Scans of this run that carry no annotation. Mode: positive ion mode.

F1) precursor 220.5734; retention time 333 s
77.0374 13
78.0397 4
91.0489 4
92.9487 5
95.0508 6
105.0354 100
106.0337 4
117.0010 3
117.0688 3
131.9882 8
133.9771 7
135.0430 5
140.9631 4
150.9829 5
152.9694 4
152.9820 5
160.9911 18
161.9898 4
163.0787 15
165.9852 5
168.9965 4
179.0037 27
179.0898 7
182.9969 3
190.9995 4
197.0121 17
203.1194 4
205.1372 5
213.0341 3
215.0279 13
216.0272 3

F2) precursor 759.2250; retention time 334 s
85.1015 3
89.0594 8
105.0328 4
133.0847 6
160.9923 9
163.0755 10
177.1125 3
179.0013 12
180.0039 2
197.0134 11
215.0234 6
283.0317 2
291.2342 2
301.0386 2
319.0482 3
381.1014 5
399.1115 12
417.0784 12
417.2281 2
419.0780 4
435.0896 100
436.0920 23
437.0854 27
438.0900 3
458.1064 2

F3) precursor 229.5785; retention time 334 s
77.0356 7
83.0838 4
95.0502 2
105.0344 100
106.0351 10
107.0595 3
114.0666 3
115.0054 3
117.0008 6
117.0671 3
118.9668 4
119.9749 3
131.0067 4
140.9028 4
145.9335 2
149.0581 2
160.9910 33
161.0959 3
163.9415 4
173.1237 6
179.0042 38
197.0138 23
207.0336 2
207.9646 2
209.0642 5
209.0872 4
212.0643 3
215.0210 22
221.9600 4

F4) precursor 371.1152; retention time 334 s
83.0870 3
85.0668 5
97.1016 3
99.0809 7
100.0857 3
105.0336 100
106.0359 5
113.0303 3
131.9705 4
145.0951 3
147.1149 3
151.0770 4
163.0770 82
163.1334 3
164.0787 9
189.1742 4
192.9721 3
211.9666 4
235.2947 3
239.0632 3
241.2310 3
245.1085 3
253.0110 3
265.0573 3
283.2587 3
293.0272 4
295.0291 3
341.0389 5
343.0235 5
345.0260 4
351.2150 3
351.2755 3
356.9507 3
369.0694 4
369.1600 6
369.3633 3

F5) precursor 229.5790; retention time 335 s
84.9662 8
105.0334 100
105.9358 7
111.0451 8
112.9899 8
113.9666 7
115.8529 4
116.9998 9
121.9673 12
129.0221 8
133.9570 7
147.9869 6
156.0580 6
160.9913 57
163.0804 7
179.0006 31
180.0055 11
182.9515 7
197.0123 43
207.0568 10
215.0234 62

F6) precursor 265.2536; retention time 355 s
81.0713 39
83.0847 25
84.0928 7
85.1017 9
93.0703 44
95.0484 8
95.0860 23
97.0650 27
97.1025 8
99.0713 6
100.9916 9
107.0903 7
109.1011 24
111.1182 28
114.1015 6
121.1018 29
123.1192 11
124.1235 7
134.0888 6
135.1181 22
136.1203 7
143.1414 6
149.1300 6
151.1519 9
165.1639 9
166.1658 8
181.0547 7
182.1646 6
191.1781 9
191.1969 6
209.0913 5
209.1881 8
212.1488 6
247.2437 79
259.1181 14
265.2562 100

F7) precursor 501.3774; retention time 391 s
97.0994 2
105.0319 4
115.9641 3
123.0843 2
144.0861 3
160.9933 4
175.1005 3
186.0468 2
191.1068 2
194.0149 3
195.0881 2
197.1309 2
198.8327 2
201.0056 3
211.1386 2
233.0944 3
251.1287 2
254.1492 2
259.7155 2
264.1126 3
283.1841 3
286.0833 4
354.1593 3
358.2686 4
365.1113 3
374.1948 2
385.1889 4
401.2625 2
423.2646 2
464.3933 2
469.0419 2
484.8676 2
498.2744 5
499.2690 6
499.3773 16
501.3777 100

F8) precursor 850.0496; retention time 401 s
103.0314 5
123.0433 5
149.1264 5
191.0868 6
225.9271 5
226.9193 4
227.9309 5
228.9294 6
230.9340 4
241.9523 5
244.9248 9
245.9374 16
248.9305 6
275.9419 5
277.1365 4
288.1331 4
297.9338 5
299.9376 4
319.9405 9
339.9405 4
391.9488 4
425.2159 5
432.9685 4
445.2344 6
450.8994 5
452.9364 7
540.2473 5
543.9625 10
563.9595 4
583.9572 5
591.2109 7
675.9896 12
807.9338 11
807.9965 100
809.0076 28
810.0101 5

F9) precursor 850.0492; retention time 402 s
142.9296 4
165.9501 4
175.9879 8
193.9971 4
212.9162 5
215.9700 6
227.9278 10
228.9091 7
245.9381 6
246.9250 5
247.9315 8
248.9161 6
250.9046 6
286.9646 4
299.9233 5
300.9206 4
315.1954 4
365.1398 4
367.7056 4
371.9756 4
379.0280 3
409.2097 4
411.9644 4
429.3199 3
431.1982 3
481.5682 3
495.2475 4
513.0742 4
543.9788 5
563.9749 8
655.9745 5
675.9855 20
676.9662 5
807.9994 100
809.0018 15
850.0548 8

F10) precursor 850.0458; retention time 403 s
124.0791 3
152.9974 4
160.0992 4
179.0563 4
184.8867 4
185.9497 5
187.0781 4
201.0758 4
210.9265 4
223.0914 3
225.9347 4
225.9716 4
227.9264 4
228.9126 8
230.9290 6
232.9272 5
236.9639 4
245.9341 11
248.9179 6
320.8863 4
324.9327 4
338.7626 4
380.0088 4
407.9463 4
417.3021 4
451.9648 5
471.9562 4
583.9637 4
592.0338 4
655.9650 4
675.9844 15
676.9886 5
808.0046 100
809.0042 21
847.4354 5
850.0395 17

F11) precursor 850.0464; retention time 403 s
149.9502 4
155.0161 4
175.9855 5
185.9501 4
194.1176 5
201.8439 4
209.9511 4
212.9159 4
227.9246 12
230.9276 6
231.0125 4
245.9393 10
247.9281 4
248.9139 7
277.2086 4
277.9371 4
295.1653 4
299.9285 10
317.9367 5
327.0920 4
358.9147 4
367.9616 4
375.7326 4
380.7415 4
439.9993 4
503.9643 4
543.9665 7
561.1596 4
589.0724 4
635.9578 4
647.0889 6
656.9861 5
675.9814 15
678.1454 4
807.9988 100
809.0107 12

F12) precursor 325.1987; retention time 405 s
89.0577 8
93.0708 8
101.0395 8
109.0988 7
120.0804 8
125.0946 7
136.1217 9
181.0502 7
181.0804 7
185.0532 4
193.0021 6
196.8759 5
210.9265 8
217.0402 6
221.2003 9
241.8726 6
246.9075 4
250.0453 5
273.2697 7
279.9116 5
281.9074 4
284.9181 4
292.2792 7
295.0779 7
299.2738 6
299.9111 7
301.1252 4
307.2605 5
323.1505 7
323.1897 7
325.1991 100

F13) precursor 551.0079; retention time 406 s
95.0105 17
97.9626 15
109.1021 12
115.9615 21
119.9560 13
149.9650 15
152.9972 13
178.9989 12
216.0920 13
223.1130 12
229.9216 17
245.0762 15
245.9414 17
268.9206 13
298.9159 14
322.1643 12
337.1117 20
338.1133 14
375.1737 21
381.1927 13
404.3302 14
432.2381 24
480.9942 23
481.9947 26
482.1855 12
488.3021 41
509.2749 21
527.9928 32
528.1130 16
528.9942 14
536.9965 23
537.4952 16
537.9919 37
545.9625 19
547.3926 12
549.3809 100

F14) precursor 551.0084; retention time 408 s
95.0088 37
115.0679 17
115.9624 16
117.9616 53
133.9740 23
166.9441 17
195.0687 14
227.9463 17
229.9618 19
238.9888 18
263.0420 13
288.0521 13
296.2379 14
303.1557 14
313.0568 14
345.8468 16
365.1365 16
367.1888 16
376.1795 20
422.2394 15
424.9937 32
432.2514 13
480.4250 13
480.9921 15
509.2816 24
509.3564 13
517.4755 13
526.9991 16
527.9872 25
528.4932 17
536.9946 31
537.9957 38
538.4925 15
548.6410 13
549.3261 13
549.3767 100

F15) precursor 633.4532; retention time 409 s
82.0739 4
102.0703 5
127.1034 4
133.0846 4
155.1481 4
161.0981 4
165.0959 4
177.1131 6
178.0251 3
189.1304 4
190.9653 4
193.8713 4
207.1376 3
225.0483 5
233.0771 4
234.1175 4
274.1029 5
298.0401 4
307.2617 10
319.2400 5
332.1531 5
337.1082 3
339.1021 4
347.1655 3
358.0829 4
365.1404 6
365.9682 4
379.9771 4
389.3945 4
410.3727 4
431.2749 4
447.3733 4
540.8038 4
630.4246 4
631.4206 5
633.4521 100

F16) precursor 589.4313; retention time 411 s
111.0889 4
118.0796 4
121.0962 4
127.1152 4
154.0844 5
165.0665 4
165.0965 7
183.1020 6
185.9894 4
191.1839 4
210.1263 4
224.1297 3
228.0335 4
252.1670 4
253.1370 5
259.1722 5
259.2029 8
265.2268 4
267.1613 4
307.2664 12
336.8576 4
337.0974 4
338.1239 5
343.8411 5
345.1447 4
350.9995 5
409.9618 5
433.3245 4
440.3683 4
441.6833 4
517.3519 5
563.8531 3
570.3661 4
587.2888 4
587.4148 9
589.4289 100

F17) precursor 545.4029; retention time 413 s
105.0353 4
111.9746 3
127.0373 3
129.0568 3
162.9796 3
165.0748 4
167.1071 3
173.0172 3
177.1657 3
183.0624 3
198.0932 3
199.1531 3
229.1338 3
249.0030 3
254.1431 3
263.0461 8
270.9648 3
299.0653 4
305.1532 3
317.2060 3
319.1086 4
335.2560 5
337.1075 10
338.0957 4
375.1725 8
382.8536 3
385.1964 3
431.2298 6
453.1350 3
478.8557 3
487.3002 11
498.3775 3
524.4509 3
527.9759 4
528.3798 3
545.4031 100

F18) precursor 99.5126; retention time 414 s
79.0002 34
84.9471 12
88.0054 100
89.0021 34
93.9573 17
97.0099 87
98.0085 57

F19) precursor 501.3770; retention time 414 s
95.0483 6
99.0443 5
99.0857 6
107.0533 6
111.0832 6
119.0826 6
121.0663 5
124.0777 5
133.1029 4
148.9686 4
151.8077 4
181.0804 6
191.1814 5
202.8595 5
203.0409 5
203.1082 5
205.0774 7
212.1255 6
270.0161 6
292.2274 8
305.2804 6
331.1581 6
375.1734 6
388.3491 5
389.7102 4
402.8173 4
447.2303 5
481.4178 5
481.5110 5
483.3301 5
495.7342 4
498.2820 8
498.3588 6
499.2958 5
499.3744 11
501.3799 100

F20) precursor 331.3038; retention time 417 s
75.0257 11
83.0041 10
96.0906 11
97.0454 11
105.0343 7
106.0381 12
115.9644 8
121.0677 5
131.0890 9
149.0607 100
150.0575 13
163.1179 9
176.9886 5
196.0612 9
200.8510 11
202.0130 11
206.9175 7
217.1517 9
220.8641 9
233.0809 7
246.9107 8
283.9037 11
294.0267 7
295.2772 6
301.1353 8
302.8309 5
302.8625 5
302.9825 10
310.1487 7
313.2411 8
313.2978 11
314.2925 9
331.3004 18

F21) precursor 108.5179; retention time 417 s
87.0046 46
87.0834 8
88.0051 40
89.0024 27
97.0107 100
105.0263 47

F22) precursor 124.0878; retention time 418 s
84.9438 7
95.0597 16
105.0325 17
115.9692 28
116.9753 15
120.9840 20
124.0891 100

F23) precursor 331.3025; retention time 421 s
93.0384 13
95.0837 13
97.0326 10
97.0996 14
105.0340 32
114.9549 6
117.0710 13
118.0367 10
121.0451 10
133.0718 6
149.0601 100
150.0619 8
153.0972 11
153.9620 9
167.1230 12
202.9908 9
203.8709 12
205.1736 11
234.8754 7
234.9766 10
293.0371 14
308.8990 22
313.3303 11
314.0809 5
327.1013 7

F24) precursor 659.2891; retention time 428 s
81.0338 8
88.0490 7
109.0391 7
118.9776 10
138.1023 6
160.9763 9
160.9905 7
171.0928 9
177.0919 10
190.9019 7
191.1787 8
253.1495 8
273.9333 9
276.1149 7
291.1600 10
307.1853 8
337.0998 7
338.1225 7
343.2246 8
363.2912 8
394.0911 7
447.2862 8
464.3093 7
467.3083 7
487.3038 8
496.8420 9
525.3600 9
574.1804 11
593.2668 7
599.6355 8
601.3354 9
610.2521 7
631.6176 7
637.2559 7
657.4644 21
659.2832 100

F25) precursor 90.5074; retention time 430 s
78.9971 35
79.9959 26
88.0051 100

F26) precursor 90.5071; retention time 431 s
79.0158 16
86.9396 25
87.0054 27
88.0056 100

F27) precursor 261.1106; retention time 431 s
105.0678 10
114.0584 7
119.9575 7
174.9841 9
178.9441 7
181.9886 8
182.0813 9
196.0123 9
196.8671 10
203.8563 6
207.1358 6
214.9284 14
234.8494 5
251.9085 8
254.9169 12
256.9165 11
261.1104 100

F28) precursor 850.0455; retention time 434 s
175.9877 3
179.0720 2
183.9552 3
226.9165 4
227.9261 5
228.9084 9
229.9271 3
232.9224 4
236.9636 3
244.9232 3
245.9397 7
246.9220 3
247.9286 3
255.1252 2
295.1956 3
411.9361 3
480.0175 3
523.9714 2
539.3328 3
551.9283 3
563.9636 3
569.1451 2
583.9856 4
621.4971 3
655.9669 3
675.9297 4
675.9932 5
693.8333 3
693.9966 2
695.9993 4
747.6884 3
808.0002 100
809.0024 24
810.0212 3
847.4254 4
850.0535 11

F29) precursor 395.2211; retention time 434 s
107.0844 14
116.9841 34
118.9647 19
126.9688 43
141.0277 17
143.0043 40
145.0136 28
156.9901 31
158.9955 17
160.9924 22
167.0382 20
169.1061 15
170.9985 17
173.0093 18
174.9908 85
176.9914 24
184.9889 18
185.0130 26
189.0062 45
191.0057 20
193.2000 16
195.0676 15
213.0449 15
307.1469 15
313.1679 47
315.1554 27
331.1828 100
332.1787 21
333.1703 22
349.1919 71
351.1893 31
352.1921 17
367.2021 84
369.2043 60
372.2101 18
395.2174 31

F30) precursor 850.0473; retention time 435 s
167.9406 3
173.9966 7
175.9922 4
198.2551 4
212.9222 8
225.9293 7
227.9262 8
228.9098 8
232.9179 4
236.9577 7
243.9387 5
245.9377 9
246.9204 4
247.9354 4
248.9166 4
258.9777 3
259.2024 3
266.9223 4
287.9450 4
299.9232 7
317.9433 4
319.9352 8
320.9212 5
340.9201 4
393.2047 4
451.9635 5
523.9659 7
563.9767 7
695.0101 4
695.9973 7
700.4564 4
807.8523 6
808.0024 100
808.5860 4
808.9988 17
809.9379 4

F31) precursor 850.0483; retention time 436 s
154.9971 3
164.0827 3
179.1412 3
181.0856 4
181.9606 4
212.9153 3
226.8988 3
227.9315 13
228.9211 3
243.9413 7
244.9183 5
245.9318 3
245.9550 4
246.9223 8
299.9227 7
319.9394 4
337.1065 4
340.9773 4
341.0669 4
357.1093 3
367.2145 4
388.9694 4
409.9265 4
430.6840 4
431.9695 3
491.7045 3
521.2700 3
563.9601 4
579.3535 4
675.9806 6
696.0016 5
790.9848 4
808.0009 100
809.0011 22
810.0104 5
850.0575 8

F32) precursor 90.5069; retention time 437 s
75.9339 22
86.5038 30
87.7771 13
88.0068 100
88.5043 56

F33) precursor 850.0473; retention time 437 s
107.0898 13
131.0838 5
153.9900 6
164.1117 7
171.1232 5
175.9923 12
182.0331 7
194.0058 5
194.9522 5
199.1499 6
210.9130 5
227.9244 15
228.9196 7
245.9374 9
247.9254 9
258.9648 5
271.1141 5
272.9213 5
291.1931 5
296.0410 6
299.9261 6
355.0716 5
412.9229 5
475.2237 5
519.8507 5
561.0736 5
563.9745 9
583.9670 7
675.9761 14
676.9915 5
807.9069 7
807.9962 100
809.0063 25
809.9998 5
847.5556 5
850.0422 18

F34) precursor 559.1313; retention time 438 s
123.0784 5
140.8885 6
144.0057 6
149.1387 8
163.1527 5
192.0164 6
207.0456 7
210.0305 7
214.1554 5
216.0282 8
221.8801 9
223.0565 8
224.0576 6
225.0434 11
227.0567 7
253.0997 6
268.9869 9
271.0108 5
271.1233 7
277.1068 5
286.0203 8
300.0538 7
356.0802 6
356.7954 5
357.0745 7
358.0535 12
365.1996 5
371.1631 5
386.2544 5
429.9919 6
451.1841 5
456.1946 6
484.4117 5
530.0701 8
557.2850 5
559.1337 100

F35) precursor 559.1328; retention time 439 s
81.0689 8
93.0710 5
96.0532 4
99.0426 4
127.1152 4
151.0228 5
166.0926 6
167.0891 5
175.9845 4
182.9759 4
195.1380 4
208.0301 4
209.0131 5
226.0400 8
227.0453 5
228.0345 10
265.0189 6
268.0086 5
282.0553 9
285.0355 4
287.0125 5
299.0574 5
305.0186 5
313.2672 5
323.1842 5
338.1045 5
351.7160 4
357.0933 7
365.2724 5
371.0973 5
375.0830 4
416.2014 6
421.3315 5
448.0712 4
556.4406 5
559.1319 100

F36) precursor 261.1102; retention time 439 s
148.9760 21
162.9841 7
165.0804 12
179.1117 12
186.9613 9
188.0562 8
225.0990 5
237.8996 9
240.0004 9
261.1099 100

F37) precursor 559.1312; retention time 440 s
93.0688 9
97.0644 7
141.0949 10
147.0979 9
148.9537 13
161.9459 8
163.9711 11
165.0536 8
186.0006 9
192.9991 7
193.9908 8
209.0259 9
215.1344 7
218.9748 7
225.0403 31
226.0433 9
227.0385 11
240.9078 7
252.9445 8
261.1432 10
267.0037 7
287.0420 8
301.0664 10
304.8178 8
319.9305 8
355.0703 18
358.0633 8
372.1069 16
373.0800 9
374.0944 11
398.9078 8
403.2702 8
450.3202 8
484.8459 10
545.3876 10
559.1338 100

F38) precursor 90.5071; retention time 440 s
75.9255 4
79.4976 14
85.0220 15
88.0055 100
88.5056 13

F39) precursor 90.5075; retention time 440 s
78.9989 78
80.0754 10
83.9988 35
88.0056 100

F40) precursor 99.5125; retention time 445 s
78.9934 10
79.0001 12
79.9966 17
81.0696 7
88.0050 51
96.0101 18
97.0099 100
98.0088 37

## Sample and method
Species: Homo sapiens
Instrument: maXis
Study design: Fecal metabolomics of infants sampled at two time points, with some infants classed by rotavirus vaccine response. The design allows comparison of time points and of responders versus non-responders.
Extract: ethanol extraction
Recent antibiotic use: <1 week
Material: stool
Data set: CMI - UVA Fecal Metabolomics 10.11.2018
Accession: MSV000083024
